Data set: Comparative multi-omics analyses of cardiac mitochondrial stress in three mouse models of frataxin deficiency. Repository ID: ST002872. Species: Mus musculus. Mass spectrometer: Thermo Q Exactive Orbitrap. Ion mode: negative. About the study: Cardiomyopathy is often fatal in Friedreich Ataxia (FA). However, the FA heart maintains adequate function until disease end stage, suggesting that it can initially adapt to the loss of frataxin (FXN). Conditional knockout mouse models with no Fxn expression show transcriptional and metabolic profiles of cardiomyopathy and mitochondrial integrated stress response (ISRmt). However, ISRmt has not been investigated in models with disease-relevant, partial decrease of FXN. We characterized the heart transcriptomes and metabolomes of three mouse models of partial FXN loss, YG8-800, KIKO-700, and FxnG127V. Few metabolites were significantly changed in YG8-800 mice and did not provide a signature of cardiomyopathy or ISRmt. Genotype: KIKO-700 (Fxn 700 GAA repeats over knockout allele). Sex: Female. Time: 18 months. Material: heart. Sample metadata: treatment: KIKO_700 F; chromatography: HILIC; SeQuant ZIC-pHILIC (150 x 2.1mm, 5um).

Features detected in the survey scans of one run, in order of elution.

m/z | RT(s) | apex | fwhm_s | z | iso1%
760.250 | 428 | 2.6e4 | 6 | - | -
165.055 | 428 | 2.1e4 | 128 | - | -
157.025 | 428 | 1.7e4 | 94 | - | -
277.144 | 428 | 1.3e4 | 54 | - | -
176.093 | 429 | 1.3e5 | 15 | - | -
191.035 | 431 | 2.0e4 | 144 | - | -
429.050 | 431 | 1.7e4 | 35 | - | -
201.113 | 431 | 1.7e4 | 61 | - | -
160.040 | 431 | 1.6e4 | 105 | - | -
173.118 | 431 | 1.5e4 | 6 | - | -
491.088 | 431 | 1.5e4 | 5 | - | -
197.045 | 431 | 1.4e4 | 13 | - | -
185.056 | 431 | 1.4e4 | 10 | - | -
267.085 | 432 | 9.7e4 | 15 | - | -
218.112 | 432 | 4.5e4 | 12 | - | -
384.152 | 432 | 3.3e4 | 12 | - | -
266.955 | 432 | 2.6e4 | 9 | - | -
848.200 | 432 | 1.9e4 | 9 | - | -
306.050 | 432 | 1.6e4 | 11 | - | -
289.056 | 432 | 1.4e4 | 12 | - | -
219.101 | 433 | 3.6e4 | 15 | - | -
776.245 | 433 | 3.6e4 | 11 | - | -
202.029 | 433 | 1.8e4 | 12 | - | -
169.025 | 433 | 1.7e4 | 150 | - | -
803.234 | 434 | 1.0e5 | 11 | 1 | 38
409.085 | 434 | 7.7e4 | 20 | 1 | 21
825.216 | 434 | 7.3e4 | 12 | 1 | 50
593.113 | 434 | 3.0e4 | 14 | - | -
841.181 | 434 | 2.6e4 | 11 | - | -
318.028 | 434 | 2.2e4 | 12 | - | -
155.010 | 434 | 1.8e4 | 140 | - | -
376.092 | 434 | 1.7e4 | 15 | - | -
459.196 | 434 | 1.6e4 | 11 | - | -
139.023 | 434 | 1.5e4 | 128 | - | -
127.076 | 434 | 1.4e4 | 21 | - | -
300.106 | 435 | 6.9e4 | 16 | - | -
146.082 | 435 | 6.8e4 | 13 | - | -
571.130 | 435 | 6.0e4 | 15 | - | -
754.263 | 435 | 4.9e4 | 10 | 1 | 52
119.037 | 435 | 4.5e4 | 5 | - | -
176.046 | 435 | 3.6e4 | 59 | - | -
365.050 | 435 | 2.9e4 | 19 | - | -
792.210 | 435 | 2.2e4 | 10 | - | -
234.098 | 435 | 2.1e4 | 142 | - | -
425.062 | 437 | 1.3e5 | 22 | 1 | 18
352.051 | 437 | 8.5e4 | 21 | - | -
508.165 | 437 | 7.2e4 | 14 | 1 | 24
633.121 | 437 | 6.8e4 | 17 | 1 | 37
847.197 | 437 | 5.9e4 | 14 | - | -
350.080 | 437 | 4.8e4 | 24 | - | -
598.149 | 437 | 3.4e4 | 14 | - | -
715.124 | 437 | 2.5e4 | 19 | - | -
118.041 | 437 | 2.2e4 | 154 | - | -
267.050 | 437 | 2.2e4 | 11 | - | -
573.128 | 437 | 2.2e4 | 11 | - | -
218.188 | 437 | 2.1e4 | 11 | - | -
291.027 | 437 | 2.1e4 | 151 | - | -
276.061 | 437 | 1.9e4 | 14 | - | -
119.025 | 437 | 1.7e4 | 145 | - | -
392.120 | 438 | 8.4e4 | 14 | 1 | 24
410.130 | 438 | 8.1e4 | 12 | - | -
617.144 | 438 | 3.0e4 | 16 | - | -
409.146 | 438 | 1.7e4 | 9 | - | -
302.065 | 439 | 6.7e4 | 11 | - | -
120.996 | 439 | 2.5e4 | 5 | - | -
102.028 | 439 | 2.1e4 | 122 | - | -
304.062 | 439 | 2.0e4 | 7 | - | -
353.032 | 439 | 1.9e4 | 9 | - | -
137.010 | 439 | 1.8e4 | 41 | - | -
176.056 | 439 | 1.8e4 | 20 | - | -
306.156 | 440 | 5.5e4 | 12 | - | -
514.215 | 440 | 2.7e4 | 11 | - | -
188.056 | 440 | 2.3e4 | 52 | - | -
141.022 | 440 | 1.7e4 | 14 | - | -
478.161 | 440 | 1.7e4 | 15 | - | -
459.618 | 440 | 1.4e4 | 9 | - | -
108.997 | 440 | 1.4e4 | 10 | - | -
351.035 | 442 | 5.6e4 | 11 | - | -
130.083 | 442 | 3.7e4 | 9 | - | -
639.139 | 442 | 3.6e4 | 19 | - | -
141.012 | 442 | 1.6e4 | 10 | - | -
82.954 | 443 | 1.4e5 | 20 | - | -
142.998 | 443 | 8.4e4 | 9 | - | -
325.032 | 443 | 6.6e4 | 24 | - | -
84.951 | 443 | 4.7e4 | 19 | - | -
491.088 | 443 | 2.1e4 | 11 | - | -
615.094 | 443 | 1.8e4 | 15 | - | -
115.023 | 443 | 1.7e4 | 35 | - | -
166.993 | 443 | 1.3e4 | 22 | - | -
431.079 | 444 | 8.1e4 | 13 | - | -
507.065 | 444 | 4.4e4 | 14 | - | -
488.163 | 444 | 2.7e4 | 15 | - | -
327.029 | 444 | 2.5e4 | 16 | - | -
177.088 | 444 | 2.0e4 | 9 | - | -
177.048 | 444 | 1.8e4 | 38 | - | -
143.054 | 444 | 1.7e4 | 31 | - | -
407.035 | 444 | 1.4e4 | 8 | - | -
170.082 | 444 | 1.3e4 | 13 | - | -
147.066 | 445 | 5.3e4 | 15 | - | -
212.090 | 445 | 4.5e4 | 15 | - | -
169.929 | 445 | 2.8e4 | 17 | - | -
276.978 | 445 | 2.4e4 | 14 | - | -
196.025 | 445 | 1.8e4 | 67 | - | -
244.985 | 445 | 1.4e4 | 18 | - | -
167.931 | 447 | 7.1e4 | 17 | - | -
272.099 | 447 | 2.6e4 | 13 | - | -
204.030 | 447 | 1.8e4 | 36 | - | -
589.068 | 447 | 1.7e4 | 5 | - | -
113.989 | 447 | 1.6e4 | 18 | - | -
107.956 | 447 | 1.3e4 | 17 | - | -
200.056 | 447 | 1.3e4 | 15 | - | -
274.981 | 448 | 7.0e4 | 17 | - | -
155.035 | 448 | 3.2e4 | 125 | - | -
109.000 | 448 | 3.1e4 | 62 | - | -
219.007 | 448 | 2.2e4 | 76 | - | -
141.011 | 448 | 1.9e4 | 26 | - | -
256.970 | 449 | 2.9e4 | 17 | - | -
234.134 | 449 | 1.8e4 | 11 | - | -
175.051 | 449 | 1.8e4 | 34 | - | -
192.990 | 449 | 1.6e4 | 43 | - | -
181.072 | 449 | 1.4e4 | 14 | - | -
99.006 | 451 | 8.6e4 | 40 | - | -
160.040 | 451 | 1.9e4 | 18 | - | -
343.037 | 451 | 1.4e4 | 8 | - | -
197.045 | 451 | 1.3e4 | 13 | - | -
236.992 | 452 | 2.8e4 | 30 | - | -
117.075 | 452 | 1.6e4 | 48 | - | -
283.028 | 453 | 1.4e5 | 32 | 1 | 17
381.009 | 453 | 7.3e4 | 41 | - | -
359.014 | 453 | 6.2e4 | 32 | 1 | 19
374.992 | 453 | 4.8e4 | 35 | - | -
132.982 | 453 | 4.2e4 | 37 | - | -
246.981 | 453 | 2.2e4 | 18 | - | -
250.995 | 453 | 1.9e4 | 13 | - | -
263.012 | 453 | 1.5e4 | 6 | - | -
142.998 | 454 | 1.4e5 | 12 | - | -
365.031 | 454 | 5.2e4 | 21 | - | -
441.017 | 454 | 3.6e4 | 31 | - | -
292.031 | 454 | 3.2e4 | 35 | - | -
181.009 | 454 | 3.1e4 | 35 | - | -
274.962 | 454 | 3.0e4 | 35 | - | -
187.010 | 454 | 2.3e4 | 46 | - | -
178.978 | 454 | 1.8e4 | 40 | - | -
190.072 | 454 | 1.7e4 | 10 | - | -
97.029 | 454 | 1.6e4 | 28 | - | -
144.038 | 454 | 1.6e4 | 42 | - | -
177.048 | 454 | 1.5e4 | 22 | - | -
248.021 | 454 | 1.4e4 | 10 | - | -
202.026 | 456 | 1.2e5 | 47 | 1 | 16
134.895 | 456 | 7.6e4 | 41 | - | -
150.001 | 456 | 6.4e4 | 40 | - | -
216.087 | 456 | 2.8e4 | 22 | - | -
109.008 | 456 | 2.7e4 | 32 | - | -
456.995 | 456 | 2.6e4 | 33 | - | -
190.018 | 456 | 2.3e4 | 13 | - | -
523.020 | 456 | 2.3e4 | 12 | - | -
356.965 | 456 | 1.9e4 | 18 | - | -
258.984 | 456 | 1.7e4 | 30 | - | -
538.997 | 456 | 1.5e4 | 13 | - | -
116.043 | 456 | 1.5e4 | 94 | - | -
152.012 | 456 | 1.5e4 | 25 | - | -
138.031 | 457 | 5.1e4 | 41 | - | -
256.996 | 457 | 3.4e4 | 28 | - | -
132.038 | 457 | 1.5e4 | 42 | - | -
109.034 | 457 | 1.3e4 | 24 | - | -
221.024 | 458 | 2.7e4 | 89 | - | -
175.025 | 458 | 1.7e4 | 34 | - | -
125.900 | 460 | 1.8e4 | 18 | - | -
187.072 | 460 | 1.4e4 | 9 | - | -
343.032 | 461 | 1.7e4 | 9 | - | -
263.014 | 461 | 1.4e4 | 21 | - | -
127.999 | 461 | 1.3e4 | 13 | - | -
261.029 | 462 | 5.5e4 | 14 | - | -
345.094 | 462 | 1.9e4 | 14 | - | -
288.120 | 462 | 1.5e4 | 9 | - | -
196.028 | 463 | 1.5e5 | 14 | - | -
223.020 | 463 | 8.2e4 | 43 | - | -
237.008 | 463 | 2.2e4 | 36 | - | -
137.967 | 463 | 1.8e4 | 36 | - | -
164.064 | 463 | 1.7e4 | 13 | - | -
112.012 | 463 | 1.4e4 | 36 | - | -
218.999 | 463 | 1.4e4 | 30 | - | -
165.055 | 463 | 1.4e4 | 23 | - | -
160.999 | 463 | 1.4e4 | 13 | - | -
108.974 | 463 | 1.3e4 | 30 | - | -
185.043 | 465 | 1.1e5 | 14 | - | -
245.051 | 465 | 3.2e4 | 13 | - | -
361.072 | 465 | 3.1e4 | 15 | - | -
215.073 | 465 | 2.5e4 | 10 | - | -
125.900 | 465 | 2.1e4 | 5 | - | -
267.108 | 465 | 1.8e4 | 6 | - | -
100.012 | 465 | 1.6e4 | 41 | - | -
232.046 | 465 | 1.5e4 | 12 | - | -
191.046 | 465 | 1.5e4 | 36 | - | -
285.085 | 466 | 8.4e4 | 15 | 1 | 19
255.019 | 466 | 6.9e4 | 26 | - | -
226.057 | 466 | 3.5e4 | 14 | - | -
119.031 | 466 | 1.9e4 | 108 | - | -
256.059 | 466 | 1.6e4 | 14 | - | -
302.099 | 467 | 8.2e4 | 15 | - | -
